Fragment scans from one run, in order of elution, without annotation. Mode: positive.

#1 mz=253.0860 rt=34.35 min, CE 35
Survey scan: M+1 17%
|ProductMz|Height|
|-----|-----|
|104.112|3.2|
|114.995|2.7|
|129.133|6.6|
|130.089|3.1|
|151.125|100.0|
|152.151|9.9|
|169.095|3.7|
|184.999|4.7|
|194.187|3.1|
|198.235|2.1|
|225.081|5.0|
|226.248|2.8|
|238.127|5.4|
|239.013|7.4|

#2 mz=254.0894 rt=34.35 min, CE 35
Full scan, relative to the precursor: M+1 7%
|ProductMz|Height|
|-----|-----|
|123.023|2.0|
|129.100|9.1|
|130.144|9.8|
|145.121|1.6|
|151.056|100.0|
|152.176|69.1|
|153.131|5.9|
|166.159|2.0|
|171.151|4.4|
|180.204|1.9|
|196.971|1.2|
|226.144|8.3|
|238.987|27.1|
|240.143|6.7|

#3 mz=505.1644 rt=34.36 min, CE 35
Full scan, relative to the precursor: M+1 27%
|ProductMz|Height|
|-----|-----|
|199.039|32.2|
|232.276|41.6|
|253.148|67.9|
|283.119|22.8|
|340.787|73.7|
|385.247|37.3|
|410.193|36.1|
|428.403|32.6|
|430.758|53.3|
|431.521|94.4|
|445.244|55.3|
|446.411|27.5|
|473.147|26.7|
|488.059|100.0|

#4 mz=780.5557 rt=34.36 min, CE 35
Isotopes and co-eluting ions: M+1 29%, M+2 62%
|ProductMz|Height|
|-----|-----|
|439.112|25.9|
|453.257|23.7|
|469.266|21.4|
|492.309|35.8|
|500.372|69.4|
|502.509|100.0|
|519.612|25.7|
|541.381|38.0|
|552.281|20.1|
|697.247|20.3|
|739.345|27.3|
|741.987|32.8|
|748.520|23.0|
|762.324|59.8|

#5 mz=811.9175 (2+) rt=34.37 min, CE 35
|ProductMz|Height|
|-----|-----|
|666.362|8.8|
|666.999|11.1|
|680.187|22.8|
|680.971|43.9|
|723.510|15.9|
|728.305|5.7|
|736.679|31.2|
|737.447|100.0|
|788.999|25.2|
|793.757|5.2|
|794.569|9.6|
|1165.502|12.3|
|1166.519|15.3|
|1223.565|6.9|

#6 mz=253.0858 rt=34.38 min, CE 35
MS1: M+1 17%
|ProductMz|Height|
|-----|-----|
|106.901|2.7|
|123.107|3.5|
|130.117|1.4|
|140.891|1.7|
|151.091|100.0|
|152.080|7.1|
|179.117|1.6|
|185.171|12.8|
|189.082|2.1|
|197.251|7.5|
|210.051|2.4|
|225.227|7.4|
|238.159|14.1|
|239.006|2.6|

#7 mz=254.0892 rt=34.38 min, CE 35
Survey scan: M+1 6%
|ProductMz|Height|
|-----|-----|
|124.073|5.0|
|151.186|94.7|
|152.144|100.0|
|153.056|8.6|
|166.109|5.5|
|178.829|3.6|
|180.101|11.7|
|182.081|4.0|
|198.030|20.2|
|219.055|3.4|
|225.113|3.1|
|226.139|18.2|
|227.231|2.1|
|239.177|16.9|

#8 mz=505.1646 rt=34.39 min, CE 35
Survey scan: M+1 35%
|ProductMz|Height|
|-----|-----|
|222.935|26.1|
|253.071|100.0|
|276.138|40.5|
|329.888|14.6|
|338.901|20.8|
|366.096|22.0|
|394.666|14.7|
|427.727|42.2|
|430.877|17.3|
|444.982|32.0|
|456.214|18.8|
|461.383|38.7|
|485.288|28.2|
|487.273|44.6|

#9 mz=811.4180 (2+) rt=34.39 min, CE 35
|ProductMz|Height|
|-----|-----|
|666.353|14.6|
|680.396|72.6|
|722.975|16.6|
|736.761|100.0|
|737.486|36.1|
|788.521|23.0|
|793.669|10.1|
|801.910|4.5|
|995.445|5.1|
|1066.577|9.0|
|1164.593|9.2|
|1165.493|18.6|
|1166.533|6.6|
|1222.572|9.3|

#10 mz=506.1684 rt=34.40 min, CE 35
|ProductMz|Height|
|-----|-----|
|184.081|23.2|
|253.197|88.6|
|254.142|100.0|
|257.814|17.4|
|265.191|8.7|
|312.985|14.0|
|393.345|7.7|
|419.186|12.9|
|423.911|8.9|
|432.764|71.0|
|446.822|17.6|
|452.217|14.2|
|476.198|8.8|
|487.772|21.5|

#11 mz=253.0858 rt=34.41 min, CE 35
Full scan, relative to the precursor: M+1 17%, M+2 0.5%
|ProductMz|Height|
|-----|-----|
|123.101|4.3|
|147.112|3.1|
|151.066|100.0|
|152.080|2.5|
|170.143|2.7|
|171.128|3.3|
|179.193|2.8|
|196.966|3.3|
|198.204|1.7|
|210.055|2.8|
|225.133|7.4|
|236.202|1.5|
|238.118|18.0|
|239.299|4.5|

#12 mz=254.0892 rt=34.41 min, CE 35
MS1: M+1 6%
|ProductMz|Height|
|-----|-----|
|104.137|3.3|
|130.159|12.9|
|151.076|100.0|
|152.127|71.0|
|153.061|8.3|
|155.078|3.3|
|166.938|4.1|
|168.070|4.2|
|180.076|4.3|
|198.221|8.1|
|207.840|4.1|
|226.176|22.4|
|239.190|39.1|
|240.213|5.2|

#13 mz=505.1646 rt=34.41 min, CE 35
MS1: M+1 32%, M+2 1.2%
|ProductMz|Height|
|-----|-----|
|253.229|100.0|
|277.263|11.4|
|310.776|3.2|
|338.357|4.9|
|382.821|3.8|
|431.803|9.4|
|433.744|4.7|
|445.028|7.1|
|460.193|3.0|
|462.198|3.2|
|482.835|6.2|
|486.894|3.5|
|488.298|4.6|
|496.030|3.2|

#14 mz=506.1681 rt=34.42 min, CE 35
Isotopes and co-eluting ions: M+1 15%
|ProductMz|Height|
|-----|-----|
|184.189|13.7|
|187.201|4.2|
|253.185|100.0|
|254.174|89.4|
|379.838|5.1|
|382.901|7.8|
|386.266|3.5|
|424.012|8.7|
|432.699|14.9|
|438.137|3.9|
|443.275|3.8|
|447.167|4.6|
|488.288|4.8|
|488.988|7.9|

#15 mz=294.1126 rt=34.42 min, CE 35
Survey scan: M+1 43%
|ProductMz|Height|
|-----|-----|
|155.009|2.7|
|169.064|2.9|
|209.070|3.6|
|214.230|3.5|
|231.059|4.0|
|235.283|8.6|
|249.218|100.0|
|251.995|4.9|
|273.229|29.3|
|274.830|5.7|
|276.240|6.7|
|282.153|13.5|
|283.236|22.2|
|285.159|10.1|

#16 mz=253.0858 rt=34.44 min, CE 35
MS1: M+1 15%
|ProductMz|Height|
|-----|-----|
|91.043|1.0|
|95.045|2.8|
|123.055|3.7|
|129.043|10.4|
|151.145|100.0|
|152.026|7.2|
|157.067|2.3|
|165.163|2.5|
|167.113|3.1|
|181.903|1.3|
|197.182|6.3|
|225.202|6.4|
|238.233|27.4|
|239.186|5.2|

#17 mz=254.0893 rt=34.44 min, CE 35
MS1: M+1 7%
|ProductMz|Height|
|-----|-----|
|129.157|6.5|
|129.977|12.7|
|150.993|100.0|
|152.041|89.3|
|153.078|7.6|
|168.092|9.1|
|169.144|4.3|
|180.203|13.5|
|198.171|10.6|
|208.261|4.6|
|225.013|7.4|
|226.169|11.7|
|238.980|28.6|
|240.293|6.9|

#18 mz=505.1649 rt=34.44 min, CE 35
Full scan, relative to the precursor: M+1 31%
|ProductMz|Height|
|-----|-----|
|213.225|15.4|
|249.100|16.9|
|253.238|100.0|
|327.065|32.5|
|369.194|22.9|
|392.167|18.6|
|393.039|21.2|
|394.369|10.2|
|406.214|10.1|
|407.182|15.7|
|431.349|21.6|
|445.325|22.9|
|446.803|14.2|
|458.061|26.7|

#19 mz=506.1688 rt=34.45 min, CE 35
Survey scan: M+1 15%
|ProductMz|Height|
|-----|-----|
|184.077|2.6|
|253.143|100.0|
|254.096|83.9|
|254.866|1.6|
|277.328|1.6|
|352.437|2.3|
|375.876|1.9|
|381.238|2.0|
|432.418|6.3|
|437.535|1.7|
|446.465|2.0|
|460.223|2.8|
|468.308|3.3|
|488.514|6.1|

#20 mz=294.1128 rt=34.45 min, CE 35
|ProductMz|Height|
|-----|-----|
|139.860|7.9|
|168.093|4.1|
|179.165|3.1|
|202.252|4.3|
|223.197|5.1|
|224.190|4.1|
|237.056|6.8|
|247.920|3.8|
|249.181|100.0|
|266.158|3.3|
|272.913|23.5|
|273.801|10.9|
|275.186|7.5|
|276.180|20.0|

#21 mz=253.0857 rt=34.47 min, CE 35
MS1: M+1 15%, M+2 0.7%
|ProductMz|Height|
|-----|-----|
|105.084|3.9|
|129.119|9.0|
|141.155|2.4|
|151.120|100.0|
|152.182|4.2|
|166.156|2.3|
|169.160|2.6|
|179.180|2.4|
|190.153|3.7|
|194.121|2.5|
|197.165|3.5|
|225.205|8.4|
|238.069|11.0|
|239.211|5.6|

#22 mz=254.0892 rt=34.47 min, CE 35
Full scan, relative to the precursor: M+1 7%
|ProductMz|Height|
|-----|-----|
|104.101|2.3|
|130.157|12.9|
|151.027|78.7|
|152.045|100.0|
|158.199|2.8|
|168.195|7.1|
|186.024|2.1|
|195.173|3.9|
|198.084|7.9|
|210.212|1.4|
|225.215|2.3|
|226.136|19.4|
|239.147|38.9|
|240.163|2.8|

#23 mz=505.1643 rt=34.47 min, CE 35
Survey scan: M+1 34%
|ProductMz|Height|
|-----|-----|
|237.221|26.9|
|251.970|11.2|
|253.238|100.0|
|273.039|9.2|
|343.242|8.3|
|389.276|8.7|
|407.455|7.5|
|433.374|10.2|
|445.538|6.2|
|446.441|4.9|
|474.810|5.7|
|477.460|11.0|
|487.269|39.8|
|490.333|18.3|

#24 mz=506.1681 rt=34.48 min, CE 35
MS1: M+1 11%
|ProductMz|Height|
|-----|-----|
|233.974|1.4|
|249.227|2.9|
|253.095|84.4|
|254.169|100.0|
|349.330|2.3|
|412.988|3.0|
|424.298|3.8|
|432.484|2.6|
|447.117|1.7|
|461.473|1.1|
|482.567|3.1|
|488.340|2.9|
|496.275|1.5|

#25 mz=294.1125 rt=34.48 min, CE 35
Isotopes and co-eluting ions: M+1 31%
|ProductMz|Height|
|-----|-----|
|122.907|2.9|
|167.001|3.4|
|191.149|7.3|
|221.263|3.6|
|222.000|7.5|
|238.254|2.9|
|249.114|100.0|
|250.118|4.7|
|252.885|3.4|
|265.964|6.7|
|273.007|14.4|
|276.279|19.0|
|277.161|3.4|
|281.704|16.5|

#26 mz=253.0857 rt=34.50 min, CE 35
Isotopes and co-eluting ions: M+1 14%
|ProductMz|Height|
|-----|-----|
|107.086|1.1|
|119.986|1.1|
|129.107|4.5|
|151.121|100.0|
|152.200|3.7|
|167.071|1.5|
|169.179|1.7|
|179.181|2.8|
|183.144|1.0|
|184.998|3.4|
|197.214|4.9|
|206.898|1.2|
|238.199|18.6|
|239.233|2.7|

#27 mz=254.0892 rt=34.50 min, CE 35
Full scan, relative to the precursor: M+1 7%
|ProductMz|Height|
|-----|-----|
|103.079|3.0|
|108.119|6.3|
|124.057|9.5|
|129.104|5.1|
|130.090|18.5|
|151.081|100.0|
|152.064|81.2|
|153.081|3.0|
|168.191|4.9|
|180.146|8.6|
|198.208|4.7|
|226.202|14.1|
|239.050|29.0|
|251.966|4.5|

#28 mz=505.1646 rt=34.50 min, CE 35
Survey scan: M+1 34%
|ProductMz|Height|
|-----|-----|
|184.029|8.4|
|242.038|9.0|
|253.235|100.0|
|277.142|5.8|
|286.270|8.2|
|321.148|8.0|
|421.876|14.4|
|431.739|27.6|
|433.208|20.8|
|446.278|17.5|
|469.228|13.8|
|483.092|11.2|
|487.249|20.7|
|489.396|25.9|

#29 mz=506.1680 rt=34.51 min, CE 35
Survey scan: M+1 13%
|ProductMz|Height|
|-----|-----|
|198.150|4.2|
|253.143|100.0|
|254.202|89.9|
|331.915|4.9|
|372.418|5.9|
|409.932|4.4|
|415.350|4.9|
|432.767|5.0|
|441.756|5.2|
|471.005|6.2|
|477.958|4.8|
|488.553|5.7|
|489.594|5.0|
|497.971|9.2|

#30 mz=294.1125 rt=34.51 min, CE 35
|ProductMz|Height|
|-----|-----|
|173.117|9.0|
|174.039|2.5|
|216.193|1.6|
|217.238|2.9|
|237.180|2.5|
|249.070|100.0|
|249.820|2.3|
|252.928|1.4|
|267.285|1.5|
|273.116|11.0|
|273.733|5.2|
|276.322|4.3|
|277.197|3.0|
|282.150|3.4|

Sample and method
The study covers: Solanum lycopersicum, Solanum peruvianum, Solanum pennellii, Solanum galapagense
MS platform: LTQ-FT (Thermo Fisher Scientific)
Sample: organism: Solanum lycopersicum; cultivar: Micro-Tom; tissue: fruit
Study: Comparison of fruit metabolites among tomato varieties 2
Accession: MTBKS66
